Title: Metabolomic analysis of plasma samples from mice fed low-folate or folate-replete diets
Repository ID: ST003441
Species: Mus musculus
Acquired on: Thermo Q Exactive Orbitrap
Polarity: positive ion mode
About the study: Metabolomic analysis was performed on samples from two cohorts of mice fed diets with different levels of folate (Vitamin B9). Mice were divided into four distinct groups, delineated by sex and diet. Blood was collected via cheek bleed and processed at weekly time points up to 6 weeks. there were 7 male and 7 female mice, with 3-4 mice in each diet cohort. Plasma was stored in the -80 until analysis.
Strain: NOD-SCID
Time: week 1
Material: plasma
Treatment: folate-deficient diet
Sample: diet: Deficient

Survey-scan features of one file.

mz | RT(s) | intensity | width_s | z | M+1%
835.744 | 354 | 7.6e5 | 19 | - | -
212.105 | 354 | 2.3e5 | 12 | - | -
204.142 | 354 | 2.0e5 | 8 | - | -
207.130 | 354 | 1.8e5 | 20 | - | -
187.058 | 354 | 1.7e5 | 14 | - | -
219.174 | 354 | 1.4e5 | 31 | - | -
259.103 | 354 | 1.2e5 | 14 | - | -
143.082 | 354 | 1.0e5 | 28 | - | -
84.619 | 354 | 9.0e4 | 14 | - | -
216.098 | 354 | 7.9e4 | 13 | - | -
815.630 | 354 | 7.8e4 | 16 | - | -
212.128 | 354 | 7.1e4 | 10 | - | -
204.045 | 355 | 7.8e5 | 8 | - | -
204.136 | 355 | 7.7e5 | 15 | 1 | 16
204.107 | 355 | 4.7e5 | 15 | - | -
204.203 | 355 | 3.9e5 | 5 | 1 | 23
121.966 | 355 | 3.6e5 | 157 | - | -
204.197 | 355 | 3.1e5 | 9 | - | -
212.084 | 355 | 3.1e5 | 16 | - | -
100.112 | 355 | 1.9e5 | 14 | - | -
840.732 | 355 | 1.4e5 | 30 | - | -
190.098 | 355 | 1.4e5 | 167 | - | -
154.086 | 355 | 1.0e5 | 19 | - | -
733.556 | 355 | 9.9e4 | 23 | - | -
240.142 | 355 | 9.7e4 | 29 | - | -
217.068 | 355 | 8.5e4 | 21 | - | -
128.954 | 355 | 7.1e4 | 8 | - | -
276.196 | 356 | 4.0e5 | 33 | - | -
212.105 | 356 | 3.3e5 | 11 | - | -
102.091 | 356 | 2.6e5 | 13 | - | -
842.402 | 356 | 1.2e5 | 17 | - | -
405.199 | 356 | 1.1e5 | 10 | - | -
621.313 | 358 | 1.5e5 | 8 | - | -
794.603 | 358 | 1.2e5 | 17 | - | -
145.105 | 358 | 1.1e5 | 9 | - | -
189.087 | 358 | 9.7e4 | 10 | - | -
76.058 | 358 | 8.6e4 | 13 | - | -
835.409 | 359 | 8.8e5 | 24 | 1 | 24
829.084 | 359 | 8.7e5 | 36 | - | -
205.121 | 359 | 8.4e5 | 10 | - | -
112.050 | 359 | 7.2e5 | 14 | - | -
186.112 | 359 | 7.1e5 | 15 | 1 | 13
160.133 | 359 | 5.7e5 | 14 | - | -
167.082 | 359 | 4.8e5 | 15 | - | -
212.176 | 359 | 1.5e5 | 19 | - | -
199.170 | 359 | 1.1e5 | 26 | - | -
123.092 | 359 | 9.5e4 | 16 | - | -
142.086 | 360 | 2.3e5 | 21 | - | -
90.066 | 360 | 2.0e5 | 12 | - | -
158.081 | 360 | 1.7e5 | 32 | - | -
829.752 | 360 | 1.7e5 | 6 | - | -
121.028 | 360 | 1.4e5 | 19 | - | -
171.076 | 360 | 1.3e5 | 15 | - | -
115.075 | 360 | 1.3e5 | 20 | - | -
841.066 | 360 | 1.0e5 | 27 | - | -
97.040 | 360 | 9.9e4 | 22 | - | -
127.050 | 360 | 9.0e4 | 12 | - | -
156.102 | 360 | 7.8e4 | 13 | - | -
204.048 | 361 | 7.2e5 | 11 | 1 | 13
118.079 | 361 | 2.6e5 | 15 | - | -
874.453 | 361 | 2.6e5 | 32 | - | -
90.177 | 361 | 1.2e5 | 16 | - | -
92.732 | 361 | 9.1e4 | 9 | - | -
89.729 | 361 | 8.1e4 | 22 | - | -
100.112 | 362 | 2.2e5 | 9 | - | -
250.074 | 362 | 2.1e5 | 13 | - | -
203.082 | 362 | 2.1e5 | 12 | - | -
86.032 | 362 | 1.4e5 | 14 | - | -
92.045 | 362 | 1.4e5 | 13 | - | -
150.066 | 362 | 1.2e5 | 12 | - | -
185.092 | 362 | 1.2e5 | 11 | - | -
628.536 | 362 | 1.1e5 | 26 | - | -
182.092 | 362 | 1.0e5 | 8 | - | -
170.093 | 362 | 9.0e4 | 12 | - | -
251.054 | 362 | 8.7e4 | 15 | - | -
92.083 | 362 | 8.2e4 | 23 | - | -
84.044 | 363 | 6.7e5 | 15 | - | -
106.086 | 363 | 2.3e5 | 16 | - | -
92.008 | 363 | 1.8e5 | 7 | - | -
447.346 | 363 | 1.7e5 | 26 | - | -
905.591 | 363 | 1.2e5 | 6 | - | -
774.595 | 363 | 1.1e5 | 20 | - | -
74.068 | 363 | 9.8e4 | 30 | - | -
163.098 | 363 | 9.7e4 | 9 | - | -
194.886 | 363 | 8.7e4 | 12 | - | -
118.081 | 365 | 8.2e5 | 6 | - | -
168.077 | 365 | 6.5e5 | 18 | - | -
137.040 | 365 | 3.3e5 | 8 | - | -
125.000 | 365 | 2.4e5 | 16 | - | -
621.564 | 365 | 2.0e5 | 14 | - | -
87.510 | 365 | 1.8e5 | 13 | - | -
185.077 | 365 | 9.1e4 | 12 | - | -
177.088 | 366 | 3.1e5 | 12 | - | -
834.760 | 366 | 3.1e5 | 15 | - | -
86.951 | 366 | 2.4e5 | 18 | - | -
84.508 | 366 | 2.3e5 | 20 | - | -
86.093 | 366 | 2.2e5 | 14 | - | -
109.101 | 366 | 2.1e5 | 126 | - | -
186.160 | 366 | 1.7e5 | 23 | - | -
271.140 | 366 | 1.6e5 | 14 | - | -
